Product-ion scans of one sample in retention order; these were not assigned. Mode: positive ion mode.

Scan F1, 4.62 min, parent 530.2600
Mz = { 400.1761,360.0819,332.1140,332.0898,331.0822,298.0916,212.0304,207.0240,197.0552,161.0688 };
height = { 55,52,100,49,70,76,49,52,66,42 };

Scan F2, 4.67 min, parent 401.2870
Mz = { 401.2927,365.3695,323.0914,283.2730,210.1079,185.0791,159.1130,120.0838,107.0530,88.0291 };
height = { 100,7,6,8,6,6,6,6,9,6 };

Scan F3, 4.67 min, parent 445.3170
Mz = { 445.3211,402.3105,365.8388,365.3002,347.8221,305.1034,152.0879,143.0859,119.0906,91.0610 };
height = { 100,7,7,8,10,8,12,9,12,12 };

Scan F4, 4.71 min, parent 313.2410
Mz = { 281.1169,239.1897,229.9097,210.8896,210.8758,198.9311,182.1073,161.1392,124.0891,105.0702 };
height = { 36,39,100,38,97,42,38,50,52,35 };

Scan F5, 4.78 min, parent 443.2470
Mz = { 347.8312,232.2559,231.8027,214.0924,191.1119,173.0904,157.0769,117.0591,107.0543,91.0596 };
height = { 100,30,47,34,67,45,33,30,59,45 };

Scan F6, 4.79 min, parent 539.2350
Mz = { 539.2312,532.8510,481.2156,479.2106,465.1938,365.1945,174.0971,173.1000,131.0709,117.0619 };
height = { 59,25,31,100,48,14,26,49,22,18 };

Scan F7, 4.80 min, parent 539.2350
Mz = { 539.2316,479.2477,479.2092,465.1984,174.1045,173.1002,145.1067,135.0829,118.0604,117.0567 };
height = { 34,21,100,29,12,68,11,16,12,79 };

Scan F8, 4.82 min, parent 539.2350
Mz = { 480.2094,479.2074,465.1908,365.8191,305.1574,174.0989,173.1016,131.0718,117.0566,107.0550 };
height = { 9,100,26,11,8,17,38,22,44,8 };

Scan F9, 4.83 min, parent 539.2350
Mz = { 539.2317,480.2046,479.2104,478.2228,465.1936,319.1422,191.1070,173.1009,131.0764,117.0585 };
height = { 51,22,78,11,37,18,16,75,18,100 };

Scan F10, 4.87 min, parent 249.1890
Mz = { 249.1906,233.1564,219.1433,217.1266,203.1111,191.1129,175.0830,161.0646,149.9118,131.0876 };
height = { 53,51,19,16,100,39,24,18,52,19 };

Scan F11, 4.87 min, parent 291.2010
Mz = { 250.1926,249.1898,234.1603,233.1573,219.1435,217.1587,217.1274,203.1100,191.1105,175.0792 };
height = { 14,100,7,62,6,3,8,28,7,4 };

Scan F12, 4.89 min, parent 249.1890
Mz = { 249.1897,233.1583,219.1399,217.1236,203.1099,175.0788,173.1015,150.9181,149.9091,132.9080 };
height = { 41,100,26,31,82,56,34,23,60,36 };

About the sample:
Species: Bacillus velezensis and Gaeumannomyces graminis
Acquired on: Xevo G2 Q-Tof
Preparation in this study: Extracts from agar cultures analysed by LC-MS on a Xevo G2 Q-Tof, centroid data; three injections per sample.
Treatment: co-culture with G. graminis
Setting: co-culture zone, pathogen side
Title: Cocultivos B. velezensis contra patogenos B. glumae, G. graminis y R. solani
